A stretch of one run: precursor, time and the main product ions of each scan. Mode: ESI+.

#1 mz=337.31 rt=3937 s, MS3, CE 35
{"ions": [[147.165, 13], [154.761, 4], [159.189, 3], [160.858, 15], [163.215, 3], [172.932, 4], [177.131, 9], [183.140, 2], [223.209, 8], [233.006, 8], [235.356, 4], [239.260, 3], [240.992, 9], [245.210, 6], [261.229, 9], [269.187, 5], [293.111, 6], [295.820, 3], [301.228, 13], [319.390, 100]]}

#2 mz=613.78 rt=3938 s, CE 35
{"ions": [[267.148, 12], [281.969, 31], [311.187, 12], [323.213, 28], [415.289, 39], [431.492, 67], [455.206, 41], [466.150, 16], [483.779, 28], [500.073, 43], [519.290, 17], [524.114, 100], [567.328, 12], [577.241, 70], [578.254, 20], [595.403, 87], [596.367, 14]]}

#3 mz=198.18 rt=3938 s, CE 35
{"ions": [[67.011, 11], [69.069, 20], [70.920, 18], [72.017, 8], [79.064, 6], [81.006, 4], [83.110, 36], [84.030, 7], [84.969, 15], [86.103, 34], [93.088, 28], [94.966, 59], [97.019, 63], [106.935, 19], [108.943, 22], [110.981, 28], [121.071, 9], [125.128, 22], [135.072, 7], [136.894, 14], [139.097, 29], [152.048, 10], [157.050, 17], [180.111, 100], [189.823, 19]]}

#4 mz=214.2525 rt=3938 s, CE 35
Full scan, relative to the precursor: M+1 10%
{"ions": [[69.948, 9], [80.886, 3], [85.960, 3], [96.950, 6], [123.102, 3], [133.151, 7], [143.098, 3], [153.183, 4], [158.988, 5], [196.983, 100]]}

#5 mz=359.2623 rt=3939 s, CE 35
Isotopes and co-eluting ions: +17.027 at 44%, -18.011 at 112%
{"ions": [[107.082, 3], [131.033, 3], [148.875, 3], [156.887, 6], [165.197, 5], [174.076, 3], [177.053, 5], [180.979, 7], [195.127, 7], [199.000, 3], [207.042, 4], [209.167, 3], [213.086, 5], [228.971, 2], [247.066, 9], [249.089, 7], [253.023, 3], [269.247, 4], [271.236, 6], [283.164, 3], [289.274, 13], [293.246, 4], [307.329, 4], [311.167, 17], [316.278, 4], [324.940, 33], [342.006, 100], [343.126, 35]]}

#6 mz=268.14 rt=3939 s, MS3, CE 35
{"ions": [[212.052, 100], [252.158, 6]]}

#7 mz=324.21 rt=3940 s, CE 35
{"ions": [[212.176, 2], [268.164, 100]]}

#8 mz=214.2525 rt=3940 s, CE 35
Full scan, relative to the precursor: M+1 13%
{"ions": [[71.041, 12], [84.975, 28], [86.117, 10], [94.986, 3], [97.030, 3], [98.925, 13], [120.904, 3], [123.031, 24], [136.872, 3], [139.015, 4], [141.093, 3], [151.132, 2], [155.169, 5], [170.032, 3], [172.962, 2], [180.151, 2], [185.147, 2], [187.020, 5], [197.090, 100]]}

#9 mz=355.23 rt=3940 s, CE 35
{"ions": [[189.176, 4], [225.041, 4], [227.151, 2], [243.184, 5], [267.149, 3], [281.073, 4], [309.357, 8], [313.745, 30], [319.372, 5], [337.174, 100], [349.768, 5]]}

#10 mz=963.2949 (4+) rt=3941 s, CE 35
{"ions": [[891.143, 5], [934.151, 9], [1094.881, 5], [1130.879, 8], [1136.963, 6], [1207.442, 14], [1832.304, 12], [1853.214, 11], [1861.496, 11], [1886.003, 5], [1929.434, 6], [1930.864, 12], [1933.649, 5], [1940.576, 6], [1952.938, 9], [1955.937, 5], [1961.728, 5], [1962.446, 30], [1963.633, 12], [1966.191, 27], [1973.865, 24], [1978.037, 53], [1981.146, 100], [1985.841, 6], [1990.508, 14], [1994.490, 10], [1995.384, 7], [1999.735, 90]]}

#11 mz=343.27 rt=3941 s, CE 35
{"ions": [[307.268, 4], [325.273, 100]]}

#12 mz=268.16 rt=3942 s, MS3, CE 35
{"ions": [[212.026, 100], [252.062, 5]]}

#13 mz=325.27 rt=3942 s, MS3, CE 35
{"ions": [[95.005, 6], [121.051, 4], [122.638, 8], [128.958, 6], [143.123, 5], [144.901, 6], [151.094, 5], [169.178, 4], [170.799, 4], [173.116, 7], [182.987, 10], [184.892, 10], [197.180, 25], [204.968, 6], [209.183, 10], [210.954, 4], [213.178, 8], [219.023, 5], [225.227, 8], [229.087, 5], [241.181, 4], [247.308, 35], [255.187, 6], [278.945, 7], [283.205, 7], [289.535, 4], [297.324, 4], [307.304, 100]]}

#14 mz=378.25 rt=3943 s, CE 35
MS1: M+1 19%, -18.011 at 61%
{"ions": [[117.010, 8], [136.929, 7], [139.042, 11], [157.073, 6], [167.088, 11], [193.222, 10], [197.208, 10], [209.039, 11], [218.917, 7], [221.139, 8], [231.995, 16], [237.232, 8], [243.245, 4], [258.153, 6], [274.175, 6], [288.870, 19], [294.850, 9], [296.943, 4], [306.338, 6], [309.373, 5], [328.713, 32], [332.274, 4], [342.856, 100], [346.664, 11], [347.332, 6], [360.058, 53], [361.081, 81], [368.753, 16]]}

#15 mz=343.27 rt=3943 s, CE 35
{"ions": [[307.342, 3], [325.272, 100]]}

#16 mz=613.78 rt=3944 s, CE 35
{"ions": [[293.800, 32], [365.026, 6], [411.004, 7], [451.114, 30], [473.328, 9], [539.097, 52], [553.226, 8], [556.998, 4], [577.278, 10], [590.910, 49], [595.546, 100], [596.183, 11], [612.243, 12]]}

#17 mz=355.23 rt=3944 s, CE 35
{"ions": [[189.022, 3], [211.158, 2], [261.295, 3], [281.118, 2], [295.283, 3], [297.069, 2], [309.086, 4], [313.264, 4], [313.890, 20], [319.373, 7], [336.722, 11], [337.366, 100]]}

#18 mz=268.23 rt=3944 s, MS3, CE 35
{"ions": [[212.057, 100], [252.205, 6]]}

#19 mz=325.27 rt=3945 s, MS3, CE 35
{"ions": [[95.078, 3], [109.085, 4], [121.009, 3], [123.066, 10], [130.982, 8], [143.073, 13], [146.900, 5], [155.401, 5], [158.987, 11], [167.185, 10], [170.355, 8], [172.970, 5], [183.108, 7], [185.136, 17], [204.918, 5], [209.285, 8], [211.018, 15], [224.647, 5], [229.350, 6], [242.978, 13], [247.247, 52], [251.128, 6], [262.965, 6], [279.314, 14], [285.883, 21], [289.296, 16], [297.340, 9], [307.161, 100]]}

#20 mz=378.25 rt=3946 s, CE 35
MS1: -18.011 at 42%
{"ions": [[135.077, 15], [141.095, 26], [145.015, 14], [149.069, 10], [165.089, 17], [167.006, 29], [171.052, 18], [179.010, 8], [183.216, 13], [185.011, 13], [191.130, 13], [207.116, 17], [240.997, 9], [243.862, 13], [248.995, 11], [288.935, 31], [294.986, 13], [308.133, 12], [310.291, 12], [321.365, 11], [329.114, 42], [332.369, 28], [333.240, 10], [337.238, 12], [342.172, 33], [343.097, 41], [361.187, 100], [369.162, 10]]}

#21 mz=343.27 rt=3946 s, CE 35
{"ions": [[247.096, 2], [272.833, 3], [307.179, 3], [325.266, 100]]}

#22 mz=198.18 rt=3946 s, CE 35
{"ions": [[57.967, 10], [68.948, 21], [71.050, 9], [72.094, 4], [78.990, 32], [80.986, 29], [82.976, 59], [86.123, 5], [90.933, 5], [93.096, 12], [94.968, 52], [96.966, 100], [104.856, 13], [106.971, 33], [109.005, 7], [111.090, 43], [114.027, 28], [120.023, 4], [121.032, 38], [124.999, 58], [127.891, 54], [135.130, 10], [139.060, 5], [152.101, 17], [155.997, 21], [163.144, 36], [176.860, 7], [180.010, 51]]}

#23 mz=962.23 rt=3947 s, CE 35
{"ions": [[499.664, 35], [571.163, 29], [673.331, 11], [727.498, 12], [894.661, 8], [897.837, 10], [927.164, 51], [937.917, 100], [940.319, 85], [943.333, 53], [946.130, 17]]}

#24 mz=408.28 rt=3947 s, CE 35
{"ions": [[152.020, 14], [210.888, 9], [226.758, 12], [263.219, 41], [267.031, 23], [285.151, 7], [286.991, 25], [288.924, 26], [294.176, 9], [295.174, 17], [306.352, 12], [333.308, 16], [335.239, 24], [336.354, 34], [337.399, 10], [341.363, 8], [351.258, 11], [357.092, 10], [359.175, 35], [362.259, 18], [363.426, 24], [366.991, 38], [372.372, 10], [380.935, 25], [389.985, 49], [391.273, 100], [393.373, 13], [398.930, 21]]}

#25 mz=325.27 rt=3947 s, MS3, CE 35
{"ions": [[95.087, 8], [109.045, 3], [123.064, 3], [129.061, 9], [135.108, 5], [140.794, 5], [151.115, 3], [154.898, 8], [159.077, 4], [165.168, 4], [170.625, 3], [171.359, 4], [179.322, 7], [183.329, 7], [195.424, 4], [197.109, 10], [201.242, 4], [211.288, 6], [219.439, 8], [224.967, 4], [227.224, 4], [237.492, 4], [247.402, 46], [265.261, 3], [289.380, 17], [297.334, 7], [307.445, 100], [311.085, 10]]}

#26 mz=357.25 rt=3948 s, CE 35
{"ions": [[263.184, 3], [303.256, 2], [315.877, 4], [321.289, 8], [339.258, 100]]}

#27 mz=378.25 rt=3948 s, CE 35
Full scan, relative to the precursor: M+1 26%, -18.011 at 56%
{"ions": [[124.847, 17], [136.924, 11], [147.097, 8], [150.920, 18], [152.914, 10], [171.184, 9], [177.045, 8], [179.124, 18], [183.126, 13], [210.931, 19], [216.837, 40], [221.016, 14], [237.063, 20], [247.167, 8], [249.180, 11], [263.292, 15], [277.139, 10], [285.980, 19], [289.032, 54], [304.274, 15], [328.743, 17], [329.361, 34], [334.341, 9], [337.098, 12], [343.220, 35], [346.153, 10], [361.326, 100], [369.204, 33]]}

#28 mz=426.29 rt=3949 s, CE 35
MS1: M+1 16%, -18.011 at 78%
{"ions": [[131.111, 5], [141.133, 7], [169.102, 7], [186.985, 16], [213.240, 27], [221.216, 16], [228.260, 10], [241.028, 7], [251.289, 6], [255.852, 5], [271.174, 12], [289.156, 29], [311.100, 7], [339.349, 4], [346.253, 26], [367.290, 11], [377.214, 8], [379.969, 23], [383.091, 7], [389.352, 4], [398.243, 6], [407.489, 41], [408.341, 100], [409.008, 16]]}

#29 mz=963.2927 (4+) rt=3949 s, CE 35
{"ions": [[797.487, 7], [934.104, 28], [1036.629, 16], [1207.132, 17], [1823.949, 11], [1876.162, 17], [1878.577, 5], [1910.062, 11], [1922.184, 4], [1926.549, 19], [1937.934, 60], [1939.829, 13], [1950.559, 5], [1954.915, 20], [1956.690, 45], [1957.975, 8], [1960.497, 6], [1968.467, 23], [1973.606, 100], [1975.248, 5], [1980.198, 5], [1982.054, 58], [1984.584, 7], [1985.294, 35], [1992.611, 6], [1993.963, 12], [1998.547, 77], [1999.612, 9]]}

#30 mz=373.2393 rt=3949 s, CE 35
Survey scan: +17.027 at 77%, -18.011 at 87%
{"ions": [[146.937, 4], [161.110, 4], [170.884, 8], [173.130, 4], [207.139, 4], [229.149, 2], [243.303, 2], [251.081, 2], [262.907, 3], [278.138, 3], [279.236, 9], [281.278, 12], [283.083, 10], [285.124, 2], [299.227, 3], [311.041, 7], [326.164, 5], [332.035, 4], [337.325, 19], [338.216, 11], [343.246, 2], [355.071, 100], [356.153, 5]]}

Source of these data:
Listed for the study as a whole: food metagenome, blank sample
Acquired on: LTQ-FT (Thermo Fisher Scientific)
Run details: food: Yogurt; organism: food metagenome
Data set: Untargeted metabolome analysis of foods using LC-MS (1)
